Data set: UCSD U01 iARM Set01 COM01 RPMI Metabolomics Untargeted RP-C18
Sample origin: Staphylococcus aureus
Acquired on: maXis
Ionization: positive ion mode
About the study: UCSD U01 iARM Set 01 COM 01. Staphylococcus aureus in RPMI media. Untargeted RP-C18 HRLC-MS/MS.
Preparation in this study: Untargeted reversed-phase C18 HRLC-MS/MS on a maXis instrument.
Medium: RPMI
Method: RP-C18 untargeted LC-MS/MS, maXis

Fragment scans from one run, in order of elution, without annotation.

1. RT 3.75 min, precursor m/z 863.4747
<peaks>
70.076[62]
120.092[65]
141.115[89]
169.111[175]
199.122[63]
215.154[110]
217.149[62]
227.119[328]
228.121[44]
229.171[115]
230.130[86]
244.146[112]
245.143[103]
298.191[55]
316.186[125]
322.196[53]
326.192[435]
327.197[79]
374.194[67]
376.209[64]
397.233[69]
413.242[47]
445.271[68]
456.308[45]
471.251[55]
473.267[136]
542.292[135]
548.303[538]
549.306[178]
613.369[103]
641.365[241]
642.370[85]
695.384[67]
788.438[80]
792.435[50]
863.477[1000]
</peaks>

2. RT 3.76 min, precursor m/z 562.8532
<peaks>
70.076[239]
72.092[166]
101.082[106]
118.098[158]
120.092[324]
126.067[125]
171.163[852]
172.166[106]
195.127[196]
199.123[655]
199.159[309]
209.108[109]
217.149[345]
227.119[836]
228.122[115]
229.134[364]
245.145[532]
247.145[133]
292.185[235]
292.687[104]
326.192[240]
342.202[723]
343.205[171]
344.203[1000]
345.206[208]
358.234[258]
359.235[104]
427.296[361]
454.255[108]
455.292[927]
456.294[304]
472.318[481]
473.322[163]
486.299[236]
555.359[305]
556.364[114]
</peaks>

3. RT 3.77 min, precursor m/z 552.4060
<peaks>
70.076[107]
86.107[66]
136.088[64]
183.163[378]
184.167[44]
211.159[474]
212.162[71]
229.171[1000]
230.130[123]
230.174[140]
324.250[107]
337.245[58]
342.260[50]
552.407[127]
</peaks>

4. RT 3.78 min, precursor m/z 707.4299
<peaks>
70.076[394]
86.106[233]
110.083[266]
116.081[352]
120.093[225]
141.115[182]
147.090[178]
155.095[207]
169.110[162]
183.164[442]
186.138[787]
211.159[596]
212.160[144]
214.134[265]
215.155[181]
217.148[205]
226.136[163]
227.117[254]
229.170[1000]
230.129[296]
244.147[431]
245.134[259]
251.166[141]
263.157[137]
284.141[330]
326.225[317]
344.201[363]
369.233[149]
381.716[156]
397.233[149]
428.243[174]
438.259[170]
543.338[141]
583.353[161]
600.868[311]
601.370[146]
</peaks>

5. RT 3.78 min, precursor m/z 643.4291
<peaks>
70.075[196]
86.108[146]
116.082[102]
120.092[66]
136.088[62]
147.089[265]
155.094[68]
169.147[169]
183.164[185]
185.179[104]
197.144[150]
198.138[96]
201.139[64]
211.160[160]
213.104[58]
213.175[135]
215.154[84]
217.149[105]
226.135[354]
227.120[124]
229.170[478]
230.130[89]
244.145[1000]
245.145[232]
251.166[69]
310.231[88]
325.206[316]
326.218[99]
356.184[89]
364.254[59]
422.262[83]
427.216[66]
438.298[187]
468.272[57]
583.356[106]
634.430[155]
</peaks>

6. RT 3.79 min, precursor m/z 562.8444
<peaks>
70.075[354]
72.090[245]
84.054[148]
101.080[129]
118.096[186]
120.091[405]
126.065[150]
167.129[121]
171.160[824]
195.124[243]
199.120[665]
199.156[249]
209.104[115]
217.146[424]
227.115[728]
229.131[353]
245.141[596]
246.144[108]
247.142[139]
292.180[178]
326.187[215]
342.197[854]
343.200[204]
344.198[807]
345.201[175]
358.229[289]
375.256[117]
427.289[413]
428.292[123]
455.285[1000]
456.288[315]
472.312[532]
473.315[176]
486.292[234]
555.352[310]
556.354[118]
</peaks>

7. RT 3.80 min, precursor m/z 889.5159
<peaks>
217.146[91]
229.167[239]
245.141[106]
263.152[91]
286.190[109]
360.208[84]
383.246[1000]
384.249[213]
399.220[62]
530.318[54]
627.375[408]
628.378[161]
889.516[305]
</peaks>

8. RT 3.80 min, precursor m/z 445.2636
<peaks>
70.074[130]
120.090[70]
127.097[113]
136.086[1000]
137.089[98]
155.092[280]
183.161[47]
217.146[426]
218.150[84]
229.167[638]
230.170[84]
235.156[259]
236.160[47]
245.141[259]
246.144[53]
263.151[48]
286.189[181]
302.163[73]
383.246[172]
399.220[156]
400.225[49]
</peaks>

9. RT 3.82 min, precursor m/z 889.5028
<peaks>
217.142[91]
229.164[252]
235.154[41]
245.138[109]
263.148[99]
286.186[115]
360.203[89]
383.240[1000]
384.243[212]
399.214[66]
530.311[54]
627.366[384]
628.369[151]
889.503[279]
</peaks>

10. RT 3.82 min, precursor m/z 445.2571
<peaks>
70.073[198]
72.090[52]
120.089[101]
127.095[146]
136.084[1000]
137.087[99]
155.090[312]
183.158[46]
217.142[388]
218.146[82]
229.164[557]
230.167[70]
233.142[40]
235.154[280]
236.155[46]
245.137[284]
246.142[67]
263.147[59]
286.187[141]
302.161[45]
383.240[196]
384.242[46]
399.215[142]
</peaks>

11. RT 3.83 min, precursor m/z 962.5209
<peaks>
199.117[45]
217.142[177]
227.112[263]
229.164[70]
245.138[207]
268.175[153]
298.186[47]
322.186[75]
326.182[538]
327.186[89]
383.240[49]
387.250[71]
415.247[83]
445.256[62]
471.236[214]
472.239[64]
473.253[159]
496.290[46]
542.312[68]
548.286[1000]
549.288[293]
550.294[64]
570.307[260]
571.309[80]
641.345[101]
695.357[53]
717.379[91]
740.416[269]
741.419[122]
792.412[843]
793.415[385]
794.418[91]
863.451[56]
887.488[101]
888.489[60]
962.521[849]
</peaks>

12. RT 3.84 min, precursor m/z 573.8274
<peaks>
70.074[550]
72.089[406]
86.104[190]
110.079[245]
116.079[186]
118.094[195]
120.089[406]
171.157[1000]
183.158[315]
187.116[171]
195.121[202]
199.117[507]
199.153[339]
215.149[212]
217.142[433]
227.112[579]
229.127[306]
229.164[681]
230.124[159]
245.135[474]
247.139[135]
326.183[320]
342.193[680]
343.194[205]
344.193[834]
345.194[150]
358.226[202]
426.228[198]
427.281[235]
455.279[794]
456.287[153]
472.305[409]
474.758[603]
475.257[358]
486.281[167]
555.343[254]
</peaks>
